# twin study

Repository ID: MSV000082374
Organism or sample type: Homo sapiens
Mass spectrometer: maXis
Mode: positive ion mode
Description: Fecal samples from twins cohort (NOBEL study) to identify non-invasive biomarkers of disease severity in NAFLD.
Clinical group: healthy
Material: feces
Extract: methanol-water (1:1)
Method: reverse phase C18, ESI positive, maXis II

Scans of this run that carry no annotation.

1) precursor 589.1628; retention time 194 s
440.0848 / 68
441.0871 / 110
453.0826 / 92
454.0970 / 129
455.1065 / 194
456.1072 / 193
468.1107 / 118
469.1158 / 119
470.1277 / 555
471.1343 / 731
472.1399 / 155
530.1490 / 680
531.1539 / 248
589.1627 / 999

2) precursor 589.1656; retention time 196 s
439.0760 / 48
441.0888 / 40
452.2022 / 32
455.1102 / 53
456.1122 / 125
468.1117 / 32
469.1290 / 52
470.1255 / 184
471.1371 / 287
472.1428 / 114
530.1516 / 227
531.1580 / 42
573.2291 / 28
589.1640 / 999

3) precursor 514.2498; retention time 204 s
237.0892 / 32
251.0957 / 38
262.1053 / 34
265.1116 / 36
277.1149 / 34
279.1294 / 620
280.1310 / 164
293.1565 / 38
294.1497 / 173
295.1587 / 94
395.2144 / 999
396.2186 / 228
397.2216 / 46
514.2549 / 124

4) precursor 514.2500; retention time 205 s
86.0942 / 97
240.1347 / 72
250.0877 / 88
251.0904 / 80
253.1156 / 80
277.1149 / 115
279.1299 / 999
280.1296 / 213
291.0913 / 92
294.1517 / 392
295.1564 / 125
395.2143 / 669
396.2214 / 173
514.2495 / 121

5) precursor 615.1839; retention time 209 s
467.1032 / 101
469.1242 / 72
479.1038 / 76
480.1183 / 93
481.1185 / 226
482.1260 / 176
494.1283 / 101
495.1386 / 86
496.1474 / 499
497.1494 / 527
498.1553 / 158
556.1669 / 490
557.1674 / 139
615.1814 / 999

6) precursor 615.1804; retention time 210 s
466.0990 / 40
467.1011 / 30
479.1060 / 34
480.1167 / 42
481.1216 / 61
482.1261 / 37
495.1404 / 65
496.1471 / 192
497.1514 / 271
498.1581 / 68
556.1691 / 181
557.1702 / 61
613.2299 / 80
615.1817 / 999

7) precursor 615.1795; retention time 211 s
423.1123 / 36
465.0858 / 32
467.1074 / 33
481.1219 / 93
482.1265 / 78
495.1354 / 40
496.1439 / 129
497.1523 / 308
498.1527 / 75
556.1665 / 281
557.1707 / 98
570.1783 / 42
613.2331 / 335
615.1795 / 999

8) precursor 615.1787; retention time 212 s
462.1555 / 71
480.1136 / 108
482.1315 / 125
483.1421 / 86
484.1436 / 87
495.1458 / 86
496.1515 / 209
497.1487 / 419
498.1501 / 164
542.1434 / 83
556.1622 / 152
570.1713 / 152
613.2280 / 380
615.1794 / 999

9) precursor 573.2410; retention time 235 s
91.0529 / 171
109.0438 / 329
209.0757 / 266
278.1345 / 401
279.1099 / 204
292.0751 / 312
294.1238 / 628
306.1337 / 246
308.1422 / 628
436.1925 / 335
438.2075 / 999
531.1996 / 164
557.2408 / 194
573.2470 / 575

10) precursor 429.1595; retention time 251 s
123.0243 / 374
165.0686 / 113
183.0589 / 149
185.0749 / 160
215.0828 / 92
251.1080 / 97
264.1206 / 241
265.1252 / 129
266.1338 / 182
294.1295 / 346
320.1070 / 347
321.1157 / 104
338.1172 / 396
429.1610 / 999

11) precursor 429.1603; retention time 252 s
108.0433 / 57
123.0225 / 113
183.0576 / 70
185.0764 / 137
264.1176 / 107
266.1307 / 87
290.1169 / 55
294.1292 / 396
295.1306 / 72
320.1061 / 197
338.1187 / 295
339.1264 / 62
357.2806 / 58
429.1607 / 999

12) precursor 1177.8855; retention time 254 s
175.1481 / 33
215.1783 / 42
247.1668 / 40
261.1840 / 34
339.2693 / 65
357.2789 / 999
358.2819 / 267
359.2863 / 35
375.2902 / 82
785.5937 / 348
786.5957 / 152
787.6008 / 45

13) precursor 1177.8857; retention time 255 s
149.1332 / 89
195.1372 / 73
215.1796 / 61
235.1657 / 65
261.1854 / 64
275.2036 / 62
339.2694 / 85
357.2767 / 999
358.2790 / 253
359.2793 / 79
375.2890 / 143
376.2892 / 64
785.5891 / 350
786.5930 / 159

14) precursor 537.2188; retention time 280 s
335.1860 / 45
337.0346 / 56
345.1526 / 58
376.1257 / 54
380.3062 / 66
402.1063 / 125
407.1175 / 102
408.1242 / 66
451.7710 / 48
494.1552 / 363
495.1654 / 254
496.1660 / 89
535.2283 / 48
537.2213 / 999

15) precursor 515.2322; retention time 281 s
249.1074 / 101
277.1031 / 194
279.1155 / 132
350.1942 / 123
362.1230 / 158
378.1840 / 244
380.1290 / 206
394.1831 / 999
395.1817 / 300
397.1293 / 114
454.1494 / 133
470.1412 / 323
473.1818 / 133
474.1876 / 123

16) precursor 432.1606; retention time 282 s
94.0628 / 86
123.0211 / 538
165.0719 / 91
185.0742 / 124
197.0745 / 183
198.0704 / 211
241.0639 / 199
269.0624 / 286
270.0625 / 77
295.1110 / 453
304.1134 / 175
313.1202 / 144
344.1076 / 999
345.1112 / 156

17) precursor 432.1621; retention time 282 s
120.0439 / 152
123.0231 / 451
180.0822 / 131
183.0598 / 109
197.0686 / 139
198.0731 / 283
240.0791 / 84
269.0599 / 291
295.1098 / 501
304.1134 / 152
313.1269 / 91
344.1084 / 999
345.1173 / 185
346.1268 / 79

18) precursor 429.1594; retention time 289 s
106.0479 / 113
123.0221 / 153
145.0580 / 117
185.0764 / 113
264.1191 / 119
280.2606 / 114
294.1287 / 254
298.2794 / 137
320.1092 / 130
326.2680 / 447
327.2736 / 106
338.1167 / 170
413.2999 / 385
429.1599 / 999

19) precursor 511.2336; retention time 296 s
361.1398 / 49
362.1527 / 66
364.1840 / 52
377.1750 / 216
378.1801 / 164
379.1864 / 200
392.1923 / 159
393.2084 / 285
394.2083 / 66
407.2170 / 58
437.2127 / 52
452.2195 / 287
453.2203 / 93
511.2304 / 999

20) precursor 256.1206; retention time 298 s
196.1007 / 171
203.1086 / 172
205.1052 / 221
208.0996 / 44
215.1083 / 679
216.1136 / 108
217.1056 / 158
224.1152 / 50
226.1103 / 999
227.1128 / 57
233.1159 / 61
238.1074 / 243
239.1121 / 52
256.1194 / 327

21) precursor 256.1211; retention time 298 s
166.0608 / 122
196.0980 / 221
203.1094 / 204
215.1072 / 921
216.1242 / 150
217.1029 / 317
224.1141 / 137
226.1092 / 999
227.1178 / 111
233.1289 / 119
238.1149 / 330
239.1197 / 119
250.1638 / 87
256.1219 / 397

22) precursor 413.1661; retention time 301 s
105.0342 / 90
120.0423 / 58
123.0230 / 235
183.0652 / 73
185.0728 / 116
197.0764 / 60
250.1011 / 56
264.1193 / 135
265.1212 / 62
266.1348 / 113
294.1306 / 276
320.1116 / 145
338.1196 / 330
413.1671 / 999

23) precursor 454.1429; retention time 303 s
125.0725 / 131
145.1029 / 131
161.1302 / 114
171.1135 / 106
215.1867 / 203
221.0535 / 127
221.1382 / 119
263.0253 / 119
292.1233 / 152
307.1419 / 127
317.1838 / 106
437.3470 / 102
443.2965 / 119
454.1438 / 999

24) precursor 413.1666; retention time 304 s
92.0488 / 193
123.0229 / 549
165.0694 / 159
185.0757 / 350
250.1073 / 174
251.1074 / 349
264.1172 / 599
265.1249 / 180
266.1335 / 291
292.1064 / 174
294.1263 / 671
320.1061 / 194
338.1201 / 577
413.1671 / 999

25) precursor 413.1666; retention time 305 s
123.0250 / 185
183.0608 / 159
185.0736 / 303
200.0962 / 153
248.0923 / 144
251.1109 / 188
264.1193 / 500
294.1294 / 740
295.1362 / 167
320.1128 / 256
338.1237 / 194
339.1192 / 235
339.2275 / 150
413.1668 / 999

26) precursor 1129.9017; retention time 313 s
135.1148 / 48
149.1317 / 86
163.1464 / 58
177.1641 / 38
195.1380 / 55
249.1833 / 45
263.1998 / 44
323.2740 / 53
341.2844 / 118
359.2943 / 999
360.2990 / 219
735.5926 / 54
753.6049 / 66
754.6041 / 36

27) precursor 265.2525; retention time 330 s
81.0679 / 133
95.0773 / 49
107.0871 / 59
111.0707 / 54
111.0861 / 72
136.1203 / 135
151.1498 / 56
163.1447 / 207
201.0417 / 54
245.1535 / 54
247.2441 / 355
248.2699 / 51
260.1253 / 54
265.2552 / 999

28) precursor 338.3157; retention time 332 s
126.0636 / 12
254.2796 / 30
268.2994 / 391
269.3091 / 22
310.2953 / 16
310.3157 / 18
336.3019 / 67
338.3170 / 999

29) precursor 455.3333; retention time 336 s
79.0510 / 80
113.1325 / 77
126.0990 / 80
145.0981 / 101
189.1635 / 77
231.9822 / 80
267.2031 / 65
297.2234 / 86
363.2860 / 65
370.9276 / 74
388.0278 / 68
413.3854 / 107
435.3635 / 65
455.3312 / 999

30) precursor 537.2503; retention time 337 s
389.1706 / 75
403.1899 / 124
404.2015 / 142
405.2059 / 161
417.2119 / 47
418.2128 / 90
419.2253 / 162
420.2258 / 64
463.2128 / 68
464.2191 / 47
477.2341 / 52
478.2373 / 232
479.2484 / 59
537.2526 / 999

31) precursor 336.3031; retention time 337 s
84.0852 / 23
126.0653 / 167
139.0702 / 71
141.0875 / 25
159.0331 / 63
176.8996 / 65
208.1812 / 40
229.9541 / 29
266.2850 / 71
268.3015 / 71
289.1771 / 39
308.3113 / 76
336.3014 / 999

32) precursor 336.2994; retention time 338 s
124.0463 / 71
126.0676 / 57
136.0885 / 74
139.0680 / 182
140.0683 / 44
153.0880 / 114
242.2545 / 118
266.2722 / 195
268.2952 / 303
269.3078 / 81
291.1400 / 71
302.1078 / 77
318.2822 / 74
336.3030 / 999

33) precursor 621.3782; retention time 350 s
119.0864 / 58
145.0978 / 54
147.1146 / 84
159.1167 / 58
175.1516 / 44
199.1497 / 61
203.1815 / 50
221.1545 / 54
239.1808 / 83
247.1687 / 65
337.2630 / 47
355.2609 / 999
356.2670 / 271
373.2760 / 374

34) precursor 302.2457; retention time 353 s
81.0660 / 79
107.9657 / 58
109.1006 / 61
110.1033 / 82
123.0808 / 73
197.0862 / 58
203.1817 / 64
210.0118 / 79
230.8847 / 73
256.1536 / 76
266.1195 / 82
268.1556 / 79
273.1306 / 73
302.2484 / 999

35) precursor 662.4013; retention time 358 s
76.0365 / 109
131.0833 / 48
135.1166 / 52
175.1502 / 66
176.1506 / 60
177.1163 / 51
185.0950 / 56
191.1414 / 73
238.1430 / 57
321.2573 / 63
339.2675 / 77
340.2678 / 52
414.3007 / 999
415.3034 / 363

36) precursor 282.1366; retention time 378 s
180.0686 / 157
193.0745 / 157
199.0821 / 239
200.0839 / 147
207.0898 / 426
208.0957 / 191
213.0906 / 167
215.1072 / 382
222.1176 / 999
223.1199 / 314
241.1263 / 433
250.1273 / 245
252.1266 / 927
282.1349 / 160

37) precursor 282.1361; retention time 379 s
167.0699 / 264
179.0738 / 260
192.0732 / 234
202.0940 / 264
206.0905 / 234
213.0885 / 242
214.0968 / 389
215.1079 / 432
222.1170 / 999
229.1185 / 368
234.1105 / 242
252.1289 / 925
253.1272 / 298
264.1214 / 307

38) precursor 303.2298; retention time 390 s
151.0978 / 389
155.0920 / 444
161.1306 / 444
203.0811 / 860
243.1787 / 999
243.2306 / 611
273.8814 / 666
279.9057 / 666

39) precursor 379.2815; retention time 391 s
125.0185 / 58
150.0204 / 50
157.0110 / 69
157.1001 / 95
161.1279 / 63
229.0381 / 74
231.0298 / 61
265.1567 / 66
336.2092 / 71
337.1683 / 61
337.2051 / 58
355.2103 / 61
377.3046 / 55
379.2817 / 999

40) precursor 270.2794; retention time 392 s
110.0604 / 999
166.9831 / 957
184.9980 / 915
214.0154 / 915
230.1207 / 749
244.8737 / 708

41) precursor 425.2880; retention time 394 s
81.0701 / 50
123.0455 / 28
129.0595 / 62
175.0027 / 20
219.1120 / 35
243.1060 / 45
281.1382 / 35
361.2691 / 20
363.1528 / 35
401.8185 / 32
423.1917 / 53
423.3258 / 100
423.3882 / 62
425.2882 / 999

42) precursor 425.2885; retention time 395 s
81.0692 / 61
153.0521 / 51
189.1593 / 69
204.1830 / 67
223.1221 / 72
235.1352 / 61
283.2471 / 64
306.3230 / 69
337.1949 / 59
422.9647 / 69
423.2726 / 46
423.3214 / 200
423.4184 / 49
425.2892 / 999

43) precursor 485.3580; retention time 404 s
174.0257 / 62
205.0122 / 67
218.0616 / 37
310.2143 / 70
443.3904 / 75
453.1450 / 32
453.2679 / 32
482.3542 / 35
485.3627 / 999

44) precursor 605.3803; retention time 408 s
147.1135 / 66
161.1312 / 56
185.0928 / 60
201.1645 / 34
215.1758 / 35
231.0999 / 62
243.2104 / 43
261.1864 / 36
275.1987 / 36
339.2689 / 104
357.2773 / 999
358.2796 / 247
359.2827 / 38

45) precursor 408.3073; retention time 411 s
81.0171 / 385
137.1235 / 124
178.1246 / 140
182.1037 / 102
187.0785 / 121
187.1594 / 98
236.1639 / 151
248.1645 / 106
250.1777 / 999
267.1727 / 113
277.1091 / 117
335.2970 / 140
406.2451 / 140
406.2984 / 219

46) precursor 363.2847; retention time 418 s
170.0725 / 20
183.0668 / 20
185.0847 / 25
186.0956 / 29
192.1456 / 31
275.8715 / 25
314.1641 / 27
321.1688 / 47
343.0338 / 21
345.2809 / 21
346.1348 / 23
361.2295 / 24
361.2816 / 24
363.2868 / 999

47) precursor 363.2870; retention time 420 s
84.0427 / 121
96.9408 / 83
114.9467 / 55
119.0841 / 76
157.0984 / 86
253.0527 / 131
321.2445 / 59
333.3303 / 48
352.2599 / 114
363.2870 / 999

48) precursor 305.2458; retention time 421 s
83.0832 / 43
113.0630 / 27
163.1495 / 24
218.8663 / 47
220.8797 / 21
245.1232 / 30
257.1289 / 29
278.0197 / 23
287.1553 / 28
305.2465 / 999

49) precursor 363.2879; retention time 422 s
127.0706 / 37
149.1248 / 38
161.0760 / 47
197.0471 / 32
200.1324 / 47
225.0232 / 43
297.3429 / 50
323.2128 / 55
339.2229 / 27
351.1934 / 27
361.1609 / 32
361.2628 / 35
363.2866 / 999

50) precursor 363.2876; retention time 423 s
201.8237 / 57
339.2244 / 47
361.3706 / 84
363.2860 / 999

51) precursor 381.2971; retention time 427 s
185.0114 / 30
189.0049 / 34
199.0257 / 76
217.0349 / 30
269.0999 / 31
337.1720 / 65
339.1801 / 230
340.1843 / 134
341.1750 / 94
342.1764 / 34
357.1928 / 159
358.1949 / 38
359.1823 / 43
381.2955 / 999

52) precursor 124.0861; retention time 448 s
107.0587 / 78
124.0862 / 999

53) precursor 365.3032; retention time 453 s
129.1261 / 62
143.0794 / 62
248.1312 / 43
263.2028 / 51
307.2303 / 66
311.1880 / 47
321.1630 / 49
359.2441 / 51
365.3003 / 999

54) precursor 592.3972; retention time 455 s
123.0789 / 70
150.0669 / 104
151.0738 / 572
152.0782 / 138
191.1076 / 141
307.2643 / 57
416.3656 / 999
417.3708 / 214

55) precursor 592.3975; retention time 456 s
119.0848 / 39
122.0743 / 49
150.0666 / 236
151.0735 / 786
152.0787 / 143
153.0850 / 75
165.1258 / 43
191.1060 / 245
307.2589 / 39
316.1973 / 58
416.3648 / 999
417.3695 / 258
418.3687 / 66
590.4444 / 149

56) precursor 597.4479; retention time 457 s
81.0639 / 47
149.0397 / 45
151.0734 / 96
217.0888 / 47
245.1123 / 62
261.2357 / 52
316.2028 / 151
338.2226 / 47
550.4729 / 58
579.4332 / 80
594.4099 / 54
594.4418 / 78
595.4350 / 999
597.4516 / 929

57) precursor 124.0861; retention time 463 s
83.0543 / 66
124.0862 / 999

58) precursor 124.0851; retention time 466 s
123.0836 / 109
123.9639 / 43
124.0391 / 71
124.0865 / 999

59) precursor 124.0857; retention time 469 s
83.0574 / 51
87.9994 / 50
106.0113 / 26
124.0855 / 999

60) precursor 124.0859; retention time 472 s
97.0668 / 42
124.0872 / 999

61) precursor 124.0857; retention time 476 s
83.0641 / 122
84.0556 / 60
107.0600 / 60
115.9614 / 60
116.9720 / 48
124.0863 / 999

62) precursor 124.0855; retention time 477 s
83.0580 / 95
124.0856 / 999

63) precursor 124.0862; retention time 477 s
97.0098 / 54
124.0856 / 999

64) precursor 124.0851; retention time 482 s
83.0633 / 44
100.0103 / 44
124.0858 / 999

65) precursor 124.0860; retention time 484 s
112.0389 / 113
124.0869 / 999

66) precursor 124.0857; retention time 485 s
83.0555 / 28
124.0856 / 999

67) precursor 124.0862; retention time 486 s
83.0581 / 29
124.0858 / 999

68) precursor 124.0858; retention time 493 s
83.0605 / 112
107.0675 / 75
124.0866 / 999

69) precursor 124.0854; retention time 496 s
81.0695 / 38
83.0577 / 157
124.0844 / 999

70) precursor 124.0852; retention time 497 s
107.0593 / 52
124.0853 / 999

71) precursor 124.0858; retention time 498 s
83.0573 / 124
84.0546 / 53
107.0607 / 57
108.0667 / 62
124.0861 / 999

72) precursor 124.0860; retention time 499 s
84.0468 / 52
124.0861 / 999

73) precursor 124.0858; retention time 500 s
83.0581 / 298
84.0619 / 72
94.0390 / 55
124.0852 / 999

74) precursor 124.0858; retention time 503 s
80.0490 / 37
107.0651 / 36
124.0859 / 999

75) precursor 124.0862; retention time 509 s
123.0854 / 27
123.9694 / 52
124.0375 / 108
124.0861 / 999

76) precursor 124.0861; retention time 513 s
83.0586 / 102
124.0857 / 999

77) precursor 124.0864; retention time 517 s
107.0503 / 44
124.0869 / 999

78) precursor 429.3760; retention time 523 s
85.0997 / 178
135.0795 / 190
151.0746 / 170
163.1098 / 408
165.0908 / 999
167.0976 / 116
177.0927 / 241
191.1111 / 184
201.1206 / 102
203.1066 / 269
205.1308 / 224
219.1441 / 393
247.1764 / 110
429.3769 / 787

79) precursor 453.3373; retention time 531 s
187.0371 / 781
188.0410 / 44
205.0477 / 49
453.3372 / 999

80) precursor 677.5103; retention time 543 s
143.0762 / 21
178.1656 / 21
267.0474 / 20
348.2475 / 68
435.2815 / 80
436.2929 / 44
531.3965 / 28
590.4780 / 136
590.5338 / 23
591.4833 / 63
657.5867 / 22
675.5116 / 54
675.5641 / 73
677.5128 / 999

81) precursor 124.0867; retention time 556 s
83.0576 / 52
124.0868 / 999

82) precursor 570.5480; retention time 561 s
83.0843 / 30
266.2867 / 124
268.2658 / 45
284.2947 / 207
286.2772 / 44
302.3049 / 99
534.5272 / 207
535.5294 / 63
552.5391 / 999
553.5430 / 426
554.5468 / 80
570.5491 / 727

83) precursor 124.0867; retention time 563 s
83.0595 / 29
124.0870 / 999

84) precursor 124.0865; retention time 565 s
83.0606 / 47
124.0878 / 999

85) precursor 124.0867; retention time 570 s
82.0648 / 73
124.0868 / 999

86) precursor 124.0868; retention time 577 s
107.0580 / 17
124.0869 / 999

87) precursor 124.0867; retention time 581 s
107.0582 / 68
124.0863 / 999

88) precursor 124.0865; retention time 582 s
123.0795 / 40
123.0955 / 45
123.9623 / 33
124.0366 / 131
124.0871 / 999

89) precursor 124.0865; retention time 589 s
83.0581 / 45
124.0859 / 999

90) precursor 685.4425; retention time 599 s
87.9760 / 12
90.9757 / 9
158.9540 / 9
179.0694 / 13
252.0383 / 10
307.1487 / 12
317.8995 / 9
497.3015 / 13
499.2375 / 9
658.4006 / 10
682.5103 / 12
682.5836 / 23
682.8335 / 19
685.4394 / 999
